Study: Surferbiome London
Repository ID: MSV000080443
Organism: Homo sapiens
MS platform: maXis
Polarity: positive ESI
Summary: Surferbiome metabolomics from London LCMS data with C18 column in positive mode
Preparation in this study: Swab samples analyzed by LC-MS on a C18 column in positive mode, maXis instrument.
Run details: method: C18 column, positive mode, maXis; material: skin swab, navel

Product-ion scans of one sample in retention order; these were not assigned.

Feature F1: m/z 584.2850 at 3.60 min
Minor, 5-20%: 181.049,337.189,582.371,343.093,337.107,355.129,581.298,525.178,127.041,373.163,268.158,181.084,409.170,351.142,224.008,201.127,285.129,349.211,377.166,199.057,305.128,259.119,566.326,185.078,297.220,324.132,386.994,284.129,160.986,339.125,400.185,221.085
Major, 20-50%: 584.285,581.360,267.156
Dominant, >50%: 184.074

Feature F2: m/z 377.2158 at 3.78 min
Minor, 5-20%: 171.098,123.078,185.104,217.143,173.077,342.197,227.128,203.126,363.150,179.112,245.109,109.062,207.103,267.161,207.074,95.089,143.105,211.113,175.074,343.214,85.099,115.077,360.260,150.070,358.220,171.125,195.063,157.911,83.048
Major, 20-50%: 245.137,217.108,189.114,341.195,375.180,360.202
Dominant, >50%: 359.204

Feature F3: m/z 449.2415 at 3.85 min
Minor, 5-20%: 415.178,155.102,151.075,305.136,225.109,243.122,291.194,237.107,270.141,335.181,414.211,187.094,413.249,447.271,281.145,177.064,205.129
Major, 20-50%: 413.215,287.150,429.210,123.079,189.109,447.197,233.080,246.138,414.224,135.079,447.237,139.074,153.088,167.070,261.131,432.234
Dominant, >50%: 431.228,227.128,245.137

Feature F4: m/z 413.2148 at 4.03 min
Trace, <5%: 223.125,243.187,259.205
Minor, 5-20%: 411.197,245.137,143.104,411.160,149.058,411.267,399.164,233.102,395.236,97.096,379.255,125.092,99.047,119.088,396.238,161.092,293.098,189.079,213.164,127.073,394.262,343.274,398.230,203.116,289.173,411.130,215.145,315.244,397.220,209.153,235.178,393.299
Dominant, >50%: 413.215

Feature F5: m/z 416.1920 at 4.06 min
Minor, 5-20%: 177.131
Major, 20-50%: 181.048,414.218,167.068,125.095,399.204,293.104,399.194,171.107,397.222,414.328,379.249,189.074,150.062,211.099,380.263,191.073,399.258,343.192,233.150,153.087,139.035,363.247,400.215,173.060,204.069,227.131,399.160,101.058,161.102,263.087,294.106,123.077,193.123,245.136
Dominant, >50%: 149.058

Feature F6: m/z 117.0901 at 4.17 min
Minor, 5-20%: 112.932
Dominant, >50%: 117.089

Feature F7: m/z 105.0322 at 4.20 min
Minor, 5-20%: 78.900
Dominant, >50%: 105.033

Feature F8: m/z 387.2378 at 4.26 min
Minor, 5-20%: 107.085,97.099,227.059,126.098,245.066,171.103,227.125,352.225,143.107,351.215,371.195,370.230,199.131,385.218,161.059,145.104,174.143,367.177,190.114,231.114,385.260,105.067,270.112,277.213,152.118,154.085,288.896,81.069,139.110,181.060,188.064
Major, 20-50%: 125.096,189.112,369.226,161.095
Dominant, >50%: 387.239

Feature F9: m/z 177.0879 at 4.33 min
Major, 20-50%: 130.096,161.090,102.059,159.961,106.994,156.066,149.054,147.047,118.085,140.064
Dominant, >50%: 177.087,85.066,160.102

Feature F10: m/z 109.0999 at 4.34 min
Minor, 5-20%: 100.998,101.889
Dominant, >50%: 109.101

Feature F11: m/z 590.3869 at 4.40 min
Minor, 5-20%: 588.348,294.214
Major, 20-50%: 227.127,351.215,537.344,517.308,519.327,107.084,124.080,399.242,245.140,349.198,319.155,189.111,241.144,177.107,181.046,125.092,213.114,350.194,555.348,535.326,293.091,288.176,205.126,538.351,199.112,277.105,573.388,214.145,229.143,291.189,86.095,238.202,387.231
Dominant, >50%: 590.388

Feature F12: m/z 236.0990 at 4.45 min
Minor, 5-20%: 163.071,99.075,189.104,209.048,131.048
Major, 20-50%: 97.096,168.061,83.083,171.116,227.091,96.866,98.006,125.005,164.070,175.028,154.987,190.123,149.139,79.054,115.075,125.098,174.127,219.167,205.120,227.062,200.104,218.120,105.035,143.089,195.094,183.071,208.893,184.105
Dominant, >50%: 236.097

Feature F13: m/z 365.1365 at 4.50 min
Minor, 5-20%: 95.086,152.125,334.223,257.110,207.138,109.070,349.238,227.005,219.161,203.096,331.186,116.069,223.074,233.133,125.093,363.274,107.088,277.088,127.107,209.114,236.100,167.076,192.107,251.203,327.253,307.148,139.073,157.173,175.154,192.134,349.170,179.093,289.691,136.994
Major, 20-50%: 155.106
Dominant, >50%: 365.135

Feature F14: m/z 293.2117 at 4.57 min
Dominant, >50%: 274.215,275.206,277.215,133.099,95.088,109.106,286.156,183.103,131.089,147.080,86.107,177.051,97.061,187.117,234.079,245.072,91.057,249.143,138.130,195.141,201.036,127.110,156.116,159.080,93.067,117.089,173.148,257.192,137.099,155.101,175.146,254.113,259.215,123.072,125.093,183.031

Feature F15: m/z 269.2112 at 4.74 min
Major, 20-50%: 252.202,253.180,251.231,252.136,85.060,113.064,222.196,105.031,249.106,123.076,234.195,238.114,105.071,99.055,169.119,181.054,225.151,97.061,254.182,133.101,149.095,222.024,233.157,248.103,121.101,121.119,167.108
Dominant, >50%: 251.200,233.190,269.213,121.062,209.151,109.101,95.083,125.092,217.062

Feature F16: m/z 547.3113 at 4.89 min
Minor, 5-20%: 341.198,415.233,231.126,291.157,397.219,545.335,545.302,241.147,429.189,131.087,217.141,228.132,269.138,157.085,137.062,229.127,171.105,343.183,388.244,531.293
Major, 20-50%: 245.136,338.106,213.113,511.297,189.112,359.209,387.236,369.225,125.094,401.216,139.073,530.299,373.223
Dominant, >50%: 337.107,529.302,227.127

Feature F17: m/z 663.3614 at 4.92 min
Minor, 5-20%: 319.201
Major, 20-50%: 457.238,627.333,347.182,349.202,661.393,287.161,213.115,171.103,365.140,527.249,476.253,245.142,587.270,387.243,661.316,360.233,301.184,353.193,439.231,143.082,337.104,125.093,401.228,463.971,167.107,316.290,646.408,119.086,151.109,607.354
Dominant, >50%: 227.126,415.233,475.254,351.216,645.344

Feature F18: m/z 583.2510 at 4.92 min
Minor, 5-20%: 581.366,580.364,187.112,583.246,335.220,337.236,285.142,183.101,163.073,395.211,161.092,337.193,465.298,397.213,529.366,336.216,549.307,267.164,353.204,165.112,229.178,337.016,567.316,163.108,209.083,269.139,395.170,580.261,208.833,336.783,123.117,212.158,227.129
Major, 20-50%: 338.107
Dominant, >50%: 337.105,581.295

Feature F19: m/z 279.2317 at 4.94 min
Minor, 5-20%: 117.067,218.110,221.146,84.080,197.190,203.087,121.067,234.131,133.074,149.127,167.107,218.158,121.095,171.129
Major, 20-50%: 135.115,109.099,205.103,97.099,163.077,231.114,177.167,204.091,137.164,206.127,244.176,174.135,223.169,261.216,95.086,183.117,207.112,277.172,135.079,191.086,233.138
Dominant, >50%: 279.232

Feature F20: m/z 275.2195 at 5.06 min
Major, 20-50%: 149.095,257.179,93.068,121.157,164.114,203.206,214.088,105.069,97.100,122.110,137.152,176.031,81.071,96.090,99.083,121.099,133.101,147.114,169.163,228.132,84.084,109.101,111.113,187.106,119.085,194.195,239.099
Dominant, >50%: 211.203,221.194,141.092,203.179,239.202,95.085,137.130,123.118,123.082

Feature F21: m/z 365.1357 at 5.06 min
Minor, 5-20%: 263.085,243.095,348.251,363.215,222.875,331.277,123.116,183.141,154.093,113.058,211.105,239.087,93.067,97.063,161.125,350.214,105.067,118.082,219.099,289.176,191.103,219.119,135.109,151.076,251.184,182.198,280.241,135.021,238.101,295.211,191.141,193.089,343.149,163.119,223.154
Dominant, >50%: 365.137

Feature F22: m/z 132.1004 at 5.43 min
Minor, 5-20%: 87.100
Dominant, >50%: 86.095,132.102

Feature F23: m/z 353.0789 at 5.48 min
Minor, 5-20%: 337.202,103.076,185.156,279.174,277.222,319.266
Major, 20-50%: 319.230,351.228,106.005,165.129,337.235,279.228,155.111,254.176,125.094,334.245,112.082,171.098,181.123,333.246,145.100,161.102,240.112,275.193,305.206,147.044,335.143,201.129,217.094,225.104,351.120,179.102,131.082,163.147,263.240
Dominant, >50%: 353.077

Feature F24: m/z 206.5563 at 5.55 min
Minor, 5-20%: 184.076,105.092,194.969
Major, 20-50%: 197.010,160.988,166.106,195.047,138.066,186.104,193.968,91.057,121.032,187.123,149.071,181.131,198.020,164.980,149.000,161.994,137.059,188.089,184.003
Dominant, >50%: 105.033,179.000

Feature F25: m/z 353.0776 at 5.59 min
Major, 20-50%: 351.247,173.118,334.262,167.104,236.078,97.075,334.215,337.240,339.209,195.185,209.154,105.030,173.094,204.173,147.090,333.197,316.186,151.102,81.071,288.224,113.094,233.152,181.054,297.188,335.226,203.146,241.157,129.096,194.087,197.042,245.115,317.198,296.181,221.095
Dominant, >50%: 353.081,351.217

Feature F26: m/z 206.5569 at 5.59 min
Minor, 5-20%: 164.978,147.073,165.108,181.008,149.090,194.165
Major, 20-50%: 195.046,164.088,95.047,124.093,160.988,196.128,151.109,204.114,106.035,184.000,204.048
Dominant, >50%: 105.032,197.006,178.998

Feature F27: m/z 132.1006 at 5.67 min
Minor, 5-20%: 87.094,90.056,113.056,85.025
Major, 20-50%: 86.094
Dominant, >50%: 132.101

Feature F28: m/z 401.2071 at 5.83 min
Minor, 5-20%: 399.304,95.084,128.043,215.019,163.079,97.069,195.069,271.116,289.079,382.323,178.134,189.159,145.103,273.175,275.078,305.098,343.215,218.076,317.676,121.105,127.042,135.118,143.070,381.154,127.071,272.220,109.097,386.266,167.032,385.215,107.088,115.076,197.012,83.061,201.064
Dominant, >50%: 401.204

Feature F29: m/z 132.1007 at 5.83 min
Minor, 5-20%: 113.965
Dominant, >50%: 132.101,86.095

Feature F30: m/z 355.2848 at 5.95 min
Major, 20-50%: 175.144,250.173,251.218,81.071,135.141,185.051,149.105,165.125,155.166,180.103,277.225,337.301,353.193,156.113,245.224,193.155,105.031,141.068,229.118,95.083,211.169,313.180,147.118,111.080,335.220,189.107
Dominant, >50%: 263.234,337.272,264.238,339.259,277.178,296.290,105.067,107.093,314.235,331.201

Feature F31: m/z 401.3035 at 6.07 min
Minor, 5-20%: 173.137,242.286,399.308,285.172,191.149,364.353,149.059,365.279,293.224,105.066,189.086,149.078,199.138,281.698,378.056,127.110,171.077,354.319,105.033,215.142,312.142,127.069,133.100,191.064,355.150,234.259,176.150,175.110,296.349,159.113,263.744,269.213,298.301
Major, 20-50%: 297.296
Dominant, >50%: 296.295,401.304

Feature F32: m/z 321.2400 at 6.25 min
Minor, 5-20%: 281.243,121.102,139.152,279.194,305.220,319.220,199.163,213.129,151.075,203.152,185.151,211.079,263.238,97.065,211.163,239.195,261.173,305.271,217.070,301.211,167.145,127.107,106.035,139.113,183.127,137.090,145.086,189.088,285.211,161.004,281.324,278.195,151.117,123.114,135.125
Dominant, >50%: 321.239

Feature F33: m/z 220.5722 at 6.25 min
Trace, <5%: 113.863
Minor, 5-20%: 201.992,210.265
Major, 20-50%: 121.104,167.104,181.006,179.002,77.038,160.992,163.075,215.025,210.185,165.019,182.969,184.003,197.009,161.097
Dominant, >50%: 105.032,209.064

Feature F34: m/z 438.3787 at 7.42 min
Minor, 5-20%: 180.990,239.151,315.286,403.314,308.895,377.317,219.138,315.311,268.169,169.094,391.317,170.078,427.789,151.095,355.311,85.097,204.177,421.281,147.113,82.030,187.106,109.022,191.111,367.193,89.057,266.248,278.206,328.269,331.981,240.151,405.327
Major, 20-50%: 133.084,247.170,187.146,438.373
Dominant, >50%: 421.354

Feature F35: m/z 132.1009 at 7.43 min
Minor, 5-20%: 116.106,116.971,81.100,111.014,113.961
Dominant, >50%: 132.102,86.095

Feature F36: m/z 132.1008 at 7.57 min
Minor, 5-20%: 126.975,115.960,124.162
Dominant, >50%: 132.100,86.094

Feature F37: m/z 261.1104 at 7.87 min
Trace, <5%: 203.090
Minor, 5-20%: 209.160,259.167,179.112,151.114,243.162,227.155,225.140,184.095,227.191,174.973,157.121,209.117
Dominant, >50%: 261.110

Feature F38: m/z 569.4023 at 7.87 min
Minor, 5-20%: 567.292,553.432,315.282,284.135,95.089,567.489,183.209,464.379,193.191,354.753,133.085,164.976,266.250,89.059,283.266,521.395,555.446,125.056,298.142,132.099,177.086,211.053,283.168,109.064,163.115,195.133,251.197,151.075,228.096,177.114,202.108,219.143
Major, 20-50%: 567.381,371.234,309.276
Dominant, >50%: 569.404

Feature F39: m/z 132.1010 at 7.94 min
Trace, <5%: 109.145
Minor, 5-20%: 87.102,109.120
Major, 20-50%: 86.096
Dominant, >50%: 132.101

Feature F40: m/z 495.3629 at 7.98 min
Minor, 5-20%: 181.122,493.353,257.215,249.153,182.158,203.121,283.176,395.217,456.457,133.088,235.209,443.351,189.175,479.318,493.414,239.170,99.075,453.324,140.115,177.130,126.098,311.071,193.125,328.200,337.100,475.374,319.209,477.338,205.111,151.112,156.183,175.107,216.161,413.334,459.371
Dominant, >50%: 495.360
